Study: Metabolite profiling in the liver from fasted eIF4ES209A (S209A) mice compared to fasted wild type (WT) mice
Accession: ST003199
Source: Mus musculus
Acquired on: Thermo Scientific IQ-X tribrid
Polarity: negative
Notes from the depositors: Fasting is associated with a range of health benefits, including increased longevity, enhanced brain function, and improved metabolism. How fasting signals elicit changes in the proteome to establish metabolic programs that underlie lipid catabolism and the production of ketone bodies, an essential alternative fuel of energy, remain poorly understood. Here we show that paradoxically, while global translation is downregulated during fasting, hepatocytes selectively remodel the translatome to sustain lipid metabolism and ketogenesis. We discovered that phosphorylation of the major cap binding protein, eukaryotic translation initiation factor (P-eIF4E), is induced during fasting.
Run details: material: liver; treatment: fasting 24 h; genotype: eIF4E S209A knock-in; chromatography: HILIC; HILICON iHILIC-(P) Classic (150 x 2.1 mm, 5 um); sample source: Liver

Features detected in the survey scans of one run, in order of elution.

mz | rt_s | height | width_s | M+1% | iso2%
366.104 | 362 | 8.5e3 | 8 | - | -
236.078 | 362 | 8.3e3 | 8 | - | -
132.067 | 362 | 7.7e3 | 8 | - | -
125.900 | 364 | 7.6e4 | 23 | - | -
288.182 | 364 | 3.9e4 | 9 | 15 | -
203.092 | 364 | 3.3e4 | 9 | - | -
129.056 | 364 | 2.2e4 | 71 | - | -
212.835 | 364 | 1.5e4 | 19 | - | -
229.108 | 364 | 1.4e4 | 9 | - | -
104.035 | 364 | 9.9e3 | 12 | - | -
89.027 | 364 | 8.1e3 | 26 | - | -
135.034 | 365 | 8.7e4 | 8 | 5 | 63
135.033 | 365 | 8.1e4 | 11 | - | -
276.127 | 365 | 5.1e4 | 9 | 14 | -
135.036 | 365 | 4.2e4 | 9 | 11 | -
135.024 | 365 | 3.1e4 | 6 | - | -
135.038 | 365 | 2.1e4 | 8 | - | -
214.833 | 365 | 1.8e4 | 19 | - | -
191.056 | 365 | 1.3e4 | 11 | - | -
313.023 | 365 | 1.3e4 | 6 | - | -
174.041 | 365 | 1.3e4 | 12 | - | -
135.039 | 365 | 1.2e4 | 8 | - | -
206.047 | 365 | 1.2e4 | 22 | - | -
346.118 | 365 | 1.0e4 | 8 | - | -
377.142 | 365 | 8.9e3 | 20 | - | -
157.012 | 365 | 8.7e3 | 6 | - | -
327.057 | 367 | 1.2e5 | 9 | 13 | -
279.053 | 367 | 1.1e5 | 8 | 10 | -
356.120 | 367 | 4.0e4 | 9 | 14 | -
114.936 | 367 | 3.0e4 | 40 | - | -
202.083 | 367 | 2.7e4 | 9 | - | -
278.056 | 367 | 2.7e4 | 8 | - | -
274.130 | 367 | 2.6e4 | 9 | - | -
286.188 | 367 | 2.1e4 | 17 | - | -
72.993 | 367 | 2.0e4 | 90 | - | -
299.063 | 367 | 1.9e4 | 9 | - | -
309.046 | 367 | 1.8e4 | 9 | - | -
293.049 | 367 | 1.5e4 | 6 | - | -
226.039 | 367 | 1.4e4 | 17 | - | -
241.094 | 367 | 1.3e4 | 14 | - | -
271.067 | 367 | 1.3e4 | 6 | - | -
335.979 | 367 | 1.2e4 | 6 | - | -
140.010 | 367 | 1.1e4 | 11 | - | -
211.001 | 368 | 4.1e4 | 8 | - | -
100.986 | 368 | 3.4e4 | 65 | - | -
258.182 | 368 | 2.4e4 | 14 | - | -
290.088 | 368 | 1.5e4 | 11 | - | -
87.045 | 370 | 8.3e4 | 12 | - | -
131.035 | 370 | 6.4e4 | 12 | - | -
384.098 | 370 | 1.1e4 | 8 | - | -
294.065 | 370 | 9.6e3 | 9 | - | -
215.092 | 371 | 8.8e4 | 17 | 10 | -
303.058 | 371 | 2.9e4 | 8 | - | -
207.051 | 371 | 2.5e4 | 8 | - | -
254.015 | 371 | 2.1e4 | 36 | - | -
338.052 | 371 | 1.8e4 | 9 | - | -
161.057 | 371 | 1.5e4 | 9 | - | -
493.172 | 371 | 1.5e4 | 9 | - | -
304.066 | 371 | 1.1e4 | 8 | - | -
333.069 | 373 | 4.2e4 | 9 | - | -
168.078 | 373 | 3.2e4 | 11 | - | -
272.114 | 373 | 2.7e4 | 16 | - | -
167.027 | 373 | 2.5e4 | 9 | - | -
149.046 | 373 | 2.5e4 | 11 | - | -
450.113 | 373 | 1.7e4 | 6 | - | -
167.011 | 373 | 1.2e4 | 11 | - | -
150.042 | 373 | 1.1e4 | 9 | - | -
96.977 | 373 | 8.9e3 | 144 | - | -
190.054 | 373 | 8.6e3 | 8 | - | -
286.130 | 373 | 8.5e3 | 6 | - | -
259.119 | 373 | 8.3e3 | 9 | - | -
283.080 | 373 | 7.9e3 | 12 | - | -
357.032 | 374 | 5.4e4 | 8 | - | -
189.003 | 374 | 5.2e4 | 11 | - | -
144.067 | 374 | 2.7e4 | 12 | - | -
266.946 | 374 | 2.1e4 | 9 | - | -
378.108 | 374 | 1.9e4 | 9 | - | -
582.191 | 374 | 1.5e4 | 8 | - | -
337.108 | 374 | 1.5e4 | 9 | - | -
164.058 | 374 | 1.4e4 | 12 | - | -
345.087 | 374 | 1.1e4 | 11 | - | -
260.096 | 374 | 9.3e3 | 6 | - | -
359.048 | 376 | 8.8e4 | 11 | 13 | -
168.018 | 376 | 5.1e4 | 9 | - | -
183.016 | 376 | 4.2e4 | 14 | - | -
165.006 | 376 | 3.6e4 | 9 | - | -
182.032 | 376 | 2.7e4 | 11 | - | -
124.015 | 376 | 2.7e4 | 9 | - | -
114.548 | 376 | 2.6e4 | 8 | - | -
327.087 | 376 | 2.4e4 | 17 | - | -
84.009 | 376 | 2.3e4 | 65 | - | -
181.087 | 376 | 1.5e4 | 9 | - | -
139.026 | 376 | 1.0e4 | 9 | - | -
623.126 | 376 | 9.6e3 | 6 | - | -
166.013 | 377 | 1.2e5 | 11 | 20 | -
455.097 | 377 | 7.7e4 | 11 | 21 | -
185.013 | 377 | 4.7e4 | 8 | - | -
93.035 | 377 | 2.4e4 | 65 | - | -
227.045 | 377 | 2.2e4 | 9 | - | -
377.059 | 377 | 2.1e4 | 11 | - | -
952.177 | 377 | 1.3e4 | 8 | - | -
342.120 | 377 | 1.1e4 | 9 | - | -
341.147 | 377 | 9.8e3 | 9 | - | -
167.032 | 377 | 9.5e3 | 9 | - | -
116.900 | 377 | 8.0e3 | 33 | - | -
159.066 | 379 | 4.1e4 | 11 | - | -
101.061 | 379 | 3.1e4 | 16 | - | -
83.050 | 379 | 3.0e4 | 9 | - | -
124.991 | 379 | 2.4e4 | 11 | - | -
469.219 | 379 | 1.5e4 | 6 | - | -
258.056 | 379 | 1.3e4 | 12 | - | -
412.110 | 379 | 8.7e3 | 6 | - | -
87.128 | 381 | 4.3e4 | 12 | - | -
213.077 | 381 | 2.7e4 | 9 | - | -
194.906 | 381 | 1.9e4 | 11 | - | -
169.087 | 381 | 1.7e4 | 9 | - | -
391.155 | 381 | 1.6e4 | 9 | - | -
163.040 | 381 | 1.4e4 | 9 | - | -
255.089 | 381 | 1.3e4 | 9 | - | -
417.572 | 381 | 1.2e4 | 11 | - | -
366.134 | 381 | 1.1e4 | 6 | - | -
307.067 | 381 | 1.0e4 | 8 | - | -
202.049 | 381 | 1.0e4 | 9 | - | -
836.150 | 381 | 1.0e4 | 9 | - | -
287.089 | 381 | 9.9e3 | 9 | - | -
806.132 | 382 | 5.5e4 | 9 | 33 | -
196.074 | 382 | 5.0e4 | 9 | - | -
209.030 | 382 | 5.0e4 | 16 | - | -
170.997 | 382 | 4.6e4 | 14 | - | -
276.055 | 382 | 3.7e4 | 8 | - | -
164.562 | 382 | 3.0e4 | 9 | - | -
143.556 | 382 | 1.7e4 | 9 | - | -
233.103 | 382 | 1.5e4 | 9 | - | -
271.057 | 382 | 1.5e4 | 14 | - | -
995.237 | 382 | 1.4e4 | 11 | 49 | -
87.239 | 382 | 1.3e4 | 9 | - | -
96.960 | 382 | 1.1e4 | 11 | - | -
420.145 | 382 | 9.4e3 | 9 | - | -
87.241 | 382 | 8.4e3 | 8 | - | -
822.105 | 382 | 8.4e3 | 9 | - | -
528.054 | 382 | 8.4e3 | 6 | - | -
187.109 | 384 | 4.6e4 | 9 | - | -
369.104 | 384 | 2.6e4 | 9 | - | -
437.087 | 384 | 2.4e4 | 11 | - | -
586.096 | 384 | 2.3e4 | 8 | - | -
413.072 | 384 | 2.1e4 | 6 | - | -
152.535 | 384 | 2.0e4 | 11 | - | -
116.983 | 384 | 1.6e4 | 12 | - | -
116.025 | 384 | 8.2e3 | 183 | - | -
252.055 | 384 | 8.0e3 | 6 | - | -
87.009 | 385 | 1.0e5 | 54 | - | -
97.004 | 385 | 7.0e4 | 9 | - | -
74.025 | 385 | 6.3e4 | 65 | - | -
114.031 | 385 | 5.5e4 | 9 | - | -
368.125 | 385 | 4.3e4 | 8 | - | -
298.060 | 385 | 2.7e4 | 8 | - | -
233.030 | 385 | 2.5e4 | 17 | - | -
120.067 | 385 | 2.3e4 | 12 | - | -
196.040 | 385 | 2.1e4 | 8 | - | -
179.019 | 385 | 1.7e4 | 9 | - | -
140.010 | 385 | 1.3e4 | 9 | - | -
201.041 | 385 | 1.2e4 | 25 | - | -
151.076 | 385 | 1.2e4 | 11 | - | -
171.006 | 385 | 1.1e4 | 11 | - | -
93.019 | 385 | 1.0e4 | 32 | - | -
107.087 | 385 | 8.6e3 | 9 | - | -
245.114 | 387 | 7.8e4 | 8 | - | -
116.929 | 387 | 6.5e4 | 39 | - | -
305.081 | 387 | 6.0e4 | 8 | 8 | -
238.093 | 387 | 4.3e4 | 6 | - | -
945.255 | 387 | 3.9e4 | 6 | 43 | -
187.061 | 387 | 3.0e4 | 9 | - | -
232.094 | 387 | 3.0e4 | 9 | - | -
103.999 | 387 | 2.7e4 | 123 | - | -
242.034 | 387 | 2.7e4 | 8 | - | -
175.025 | 387 | 1.9e4 | 9 | - | -
330.156 | 387 | 1.8e4 | 8 | - | -
86.037 | 387 | 1.6e4 | 8 | - | -
111.082 | 387 | 1.6e4 | 8 | - | -
270.101 | 387 | 1.4e4 | 34 | - | -
94.030 | 387 | 1.3e4 | 74 | - | -
545.167 | 387 | 1.3e4 | 9 | - | -
236.078 | 387 | 1.2e4 | 9 | - | -
158.034 | 387 | 1.1e4 | 9 | - | -
94.001 | 387 | 7.6e3 | 40 | - | -
178.054 | 387 | 7.6e3 | 9 | - | -
116.035 | 388 | 1.1e5 | 12 | - | -
191.067 | 388 | 9.5e4 | 8 | - | -
142.999 | 388 | 4.4e4 | 5 | - | -
131.046 | 388 | 4.1e4 | 8 | - | -
318.142 | 388 | 3.6e4 | 6 | - | -
159.078 | 388 | 3.1e4 | 8 | - | -
114.902 | 388 | 1.8e4 | 71 | - | -
273.121 | 388 | 1.3e4 | 8 | - | -
141.067 | 388 | 8.1e3 | 28 | - | -
83.014 | 390 | 9.6e4 | 8 | - | -
327.160 | 390 | 1.9e4 | 9 | - | -
141.017 | 390 | 1.8e4 | 8 | - | -
206.103 | 390 | 1.5e4 | 9 | - | -
164.039 | 390 | 1.3e4 | 8 | - | -
262.130 | 391 | 1.2e5 | 8 | - | -
146.082 | 391 | 1.1e5 | 9 | 6 | -
160.098 | 391 | 1.0e5 | 9 | - | -
178.108 | 391 | 2.2e4 | 6 | - | -
220.119 | 393 | 3.0e4 | 12 | - | -
552.215 | 394 | 1.1e5 | 6 | 29 | -
332.172 | 394 | 7.0e4 | 9 | 17 | -
91.030 | 394 | 7.0e4 | 6 | - | -
74.991 | 394 | 3.7e4 | 49 | - | -
76.970 | 394 | 3.4e4 | 65 | - | -
131.035 | 394 | 2.9e4 | 6 | - | -
356.156 | 394 | 2.6e4 | 6 | - | -
125.001 | 394 | 2.4e4 | 9 | - | -
101.026 | 394 | 2.2e4 | 8 | - | -
101.027 | 394 | 1.5e4 | 12 | - | -
122.025 | 394 | 1.4e4 | 28 | - | -
288.182 | 394 | 1.2e4 | 7 | - | -
135.045 | 394 | 9.9e3 | 65 | - | -
211.084 | 394 | 8.4e3 | 8 | - | -
450.236 | 394 | 8.3e3 | 10 | - | -
171.066 | 396 | 8.0e4 | 17 | 9 | -
217.033 | 396 | 5.9e4 | 12 | 12 | -
189.077 | 396 | 4.2e4 | 9 | - | -
159.030 | 396 | 3.5e4 | 9 | - | -
406.139 | 396 | 2.5e4 | 12 | - | -
141.019 | 396 | 2.0e4 | 10 | - | -
233.007 | 396 | 1.1e4 | 10 | - | -
361.092 | 396 | 8.9e3 | 7 | - | -
210.044 | 396 | 7.8e3 | 6 | - | -
118.041 | 396 | 7.5e3 | 74 | - | -
413.091 | 397 | 1.2e5 | 9 | 14 | -
158.119 | 397 | 7.5e4 | 9 | 10 | -
550.235 | 397 | 4.6e4 | 7 | 23 | -
99.045 | 397 | 4.2e4 | 9 | - | -
429.065 | 397 | 2.1e4 | 10 | 22 | -
195.772 | 397 | 1.7e4 | 12 | - | -
194.334 | 397 | 1.5e4 | 15 | - | -
399.095 | 399 | 1.2e5 | 15 | 15 | 5
115.015 | 399 | 3.6e4 | 9 | - | -
398.099 | 399 | 3.3e4 | 15 | - | -
272.096 | 399 | 3.0e4 | 7 | - | -
203.092 | 399 | 2.2e4 | 9 | - | -
158.021 | 399 | 1.9e4 | 9 | - | -
201.027 | 399 | 1.0e4 | 8 | - | -
433.066 | 399 | 9.7e3 | 12 | - | -
181.072 | 400 | 9.9e4 | 11 | 5 | -
131.035 | 400 | 7.8e4 | 8 | - | -
274.130 | 400 | 4.5e4 | 9 | - | -
378.152 | 400 | 2.9e4 | 9 | 17 | -
182.082 | 400 | 1.6e4 | 9 | - | -
397.085 | 400 | 1.4e4 | 11 | - | -
369.099 | 402 | 5.9e4 | 11 | 16 | -
127.051 | 402 | 3.3e4 | 12 | - | -
134.895 | 402 | 1.4e4 | 14 | - | -
286.189 | 402 | 8.2e3 | 9 | - | -
265.093 | 403 | 2.0e4 | 9 | - | -
201.077 | 403 | 1.6e4 | 17 | - | -
173.093 | 405 | 7.7e4 | 8 | 6 | -
127.076 | 405 | 3.2e4 | 20 | - | -
169.087 | 405 | 1.6e4 | 17 | - | -
199.001 | 405 | 1.0e4 | 8 | - | -
246.098 | 405 | 1.0e4 | 6 | - | -
211.001 | 405 | 9.2e3 | 8 | - | -
203.056 | 405 | 8.4e3 | 16 | - | -
89.026 | 405 | 7.8e3 | 17 | - | -
166.975 | 405 | 7.6e3 | 8 | - | -
96.970 | 406 | 1.0e5 | 16 | - | -
130.051 | 406 | 6.9e4 | 9 | - | -
250.093 | 406 | 6.7e4 | 8 | - | -
280.104 | 406 | 5.5e4 | 8 | 11 | 10
245.114 | 406 | 3.8e4 | 9 | - | -
160.061 | 406 | 2.7e4 | 11 | - | -
272.173 | 406 | 1.8e4 | 9 | - | -
213.077 | 406 | 1.4e4 | 16 | - | -
303.120 | 406 | 9.3e3 | 9 | - | -
260.114 | 406 | 9.1e3 | 8 | - | -
244.130 | 406 | 8.5e3 | 8 | - | -
128.035 | 408 | 1.1e5 | 23 | - | -
173.540 | 408 | 1.0e5 | 9 | 13 | -
121.029 | 408 | 9.9e4 | 14 | 8 | -
135.945 | 408 | 5.2e4 | 21 | 6 | -
121.041 | 408 | 4.9e4 | 17 | - | -
387.078 | 408 | 4.4e4 | 11 | 14 | -
152.535 | 408 | 3.4e4 | 9 | - | -
290.088 | 408 | 2.4e4 | 8 | - | -
369.085 | 408 | 2.2e4 | 9 | - | -
178.072 | 408 | 1.5e4 | 14 | - | -
822.135 | 408 | 1.2e4 | 8 | - | -
370.069 | 408 | 1.2e4 | 8 | - | -
383.100 | 408 | 1.1e4 | 11 | - | -
170.046 | 408 | 9.8e3 | 11 | - | -
93.019 | 408 | 7.7e3 | 17 | - | -
244.167 | 410 | 2.6e4 | 9 | - | -
187.061 | 410 | 1.8e4 | 14 | - | -
189.040 | 410 | 1.6e4 | 16 | - | -
124.040 | 410 | 1.5e4 | 146 | - | -
218.078 | 410 | 1.3e4 | 9 | - | -
259.119 | 410 | 1.1e4 | 9 | - | -
696.144 | 410 | 1.1e4 | 8 | - | -
410.564 | 410 | 1.0e4 | 9 | - | -
97.041 | 410 | 8.8e3 | 73 | - | -
263.071 | 410 | 8.8e3 | 6 | - | -
135.051 | 410 | 8.5e3 | 68 | - | -
202.083 | 410 | 7.8e3 | 8 | - | -
519.186 | 410 | 7.5e3 | 8 | - | -
226.996 | 411 | 5.7e4 | 12 | 6 | 32
140.072 | 411 | 5.6e4 | 16 | 8 | -
146.046 | 411 | 4.2e4 | 8 | - | -
173.009 | 411 | 3.5e4 | 17 | - | -
116.934 | 411 | 3.5e4 | 12 | - | -
145.014 | 411 | 2.6e4 | 23 | - | -
254.015 | 411 | 2.0e4 | 11 | - | -
159.542 | 411 | 1.5e4 | 9 | - | -
154.062 | 411 | 1.4e4 | 14 | - | -
125.061 | 411 | 1.2e4 | 9 | - | -
115.051 | 411 | 1.1e4 | 9 | - | -
208.986 | 411 | 9.8e3 | 12 | - | -
193.072 | 411 | 8.9e3 | 17 | - | -
88.040 | 413 | 1.1e5 | 14 | - | -
127.897 | 413 | 3.9e4 | 35 | - | -
184.061 | 413 | 2.8e4 | 16 | - | -
259.105 | 413 | 2.6e4 | 8 | - | -
584.044 | 413 | 2.3e4 | 8 | - | -
209.030 | 413 | 2.0e4 | 16 | - | -
167.071 | 413 | 1.8e4 | 8 | - | -
215.033 | 413 | 1.5e4 | 9 | - | -
341.073 | 413 | 1.4e4 | 9 | - | -
123.081 | 413 | 1.3e4 | 6 | - | -
206.030 | 413 | 1.2e4 | 12 | - | -
135.971 | 413 | 9.8e3 | 16 | - | -
161.057 | 413 | 8.4e3 | 6 | - | -
233.103 | 413 | 8.3e3 | 8 | - | -
114.936 | 414 | 9.4e4 | 15 | - | -
216.088 | 414 | 5.7e4 | 8 | - | -
367.052 | 414 | 5.3e4 | 9 | 12 | -
212.835 | 414 | 3.4e4 | 30 | - | -
148.033 | 414 | 2.9e4 | 23 | 18 | -
142.999 | 414 | 2.0e4 | 17 | - | -
379.069 | 414 | 2.0e4 | 9 | - | -
225.796 | 414 | 1.9e4 | 14 | - | -
272.045 | 414 | 1.6e4 | 9 | - | -
216.830 | 414 | 1.6e4 | 32 | - | -
170.997 | 414 | 1.4e4 | 14 | - | -
321.049 | 414 | 1.3e4 | 9 | - | -
267.072 | 414 | 1.2e4 | 9 | - | -
147.035 | 414 | 9.6e3 | 11 | - | -
385.062 | 414 | 8.7e3 | 15 | - | -
205.867 | 414 | 8.6e3 | 17 | - | -
175.031 | 416 | 1.2e5 | 8 | - | -
111.009 | 416 | 9.9e4 | 21 | 6 | -
99.009 | 416 | 8.0e4 | 21 | - | -
189.004 | 416 | 7.7e4 | 8 | - | -
351.057 | 416 | 7.6e4 | 11 | 15 | -
117.019 | 416 | 5.1e4 | 19 | - | -
295.097 | 416 | 3.6e4 | 8 | - | -
223.798 | 416 | 3.3e4 | 11 | - | -
365.036 | 416 | 3.3e4 | 11 | - | -
161.009 | 416 | 3.2e4 | 11 | - | -
221.800 | 416 | 2.2e4 | 14 | - | -
190.036 | 416 | 2.0e4 | 15 | - | -
175.039 | 416 | 1.9e4 | 9 | - | -
322.021 | 416 | 1.3e4 | 5 | - | -
127.004 | 416 | 1.2e4 | 11 | - | -
116.983 | 416 | 1.1e4 | 8 | - | -
203.869 | 416 | 1.1e4 | 9 | - | -
147.033 | 416 | 9.1e3 | 16 | - | -
136.863 | 416 | 7.8e3 | 11 | - | -
359.043 | 417 | 3.3e4 | 12 | 15 | -
360.087 | 417 | 2.2e4 | 11 | - | -
216.015 | 417 | 2.1e4 | 15 | - | -
263.957 | 417 | 9.1e3 | 8 | - | -
205.832 | 417 | 8.9e3 | 21 | - | -
358.046 | 417 | 8.4e3 | 12 | - | -
175.016 | 419 | 6.2e4 | 12 | - | -
335.095 | 419 | 5.1e4 | 21 | - | -
174.415 | 419 | 7.8e3 | 9 | - | -
508.129 | 420 | 1.1e5 | 9 | 22 | 9
549.061 | 420 | 3.6e4 | 10 | 19 | -
327.087 | 420 | 3.3e4 | 11 | - | -
799.090 | 420 | 1.5e4 | 9 | - | -
674.076 | 420 | 1.2e4 | 7 | - | -
299.032 | 420 | 1.1e4 | 10 | - | -
194.869 | 420 | 8.3e3 | 29 | - | -
175.018 | 422 | 4.9e4 | 12 | - | -
175.013 | 422 | 2.0e4 | 12 | - | -
521.033 | 422 | 1.9e4 | 16 | - | -
924.105 | 422 | 7.7e3 | 10 | - | -
316.034 | 423 | 4.3e4 | 12 | - | -
214.833 | 423 | 4.1e4 | 30 | - | -
91.030 | 423 | 3.0e4 | 7 | - | -
124.372 | 423 | 2.5e4 | 12 | - | -
123.644 | 423 | 2.3e4 | 12 | - | -
231.099 | 423 | 1.8e4 | 10 | - | -
628.060 | 423 | 1.7e4 | 10 | - | -
107.934 | 423 | 1.3e4 | 56 | - | -
128.008 | 423 | 1.1e4 | 10 | - | -
97.124 | 423 | 1.1e4 | 10 | - | -
973.116 | 423 | 9.8e3 | 7 | - | -
196.867 | 423 | 9.7e3 | 21 | - | -
124.762 | 423 | 8.7e3 | 10 | - | -
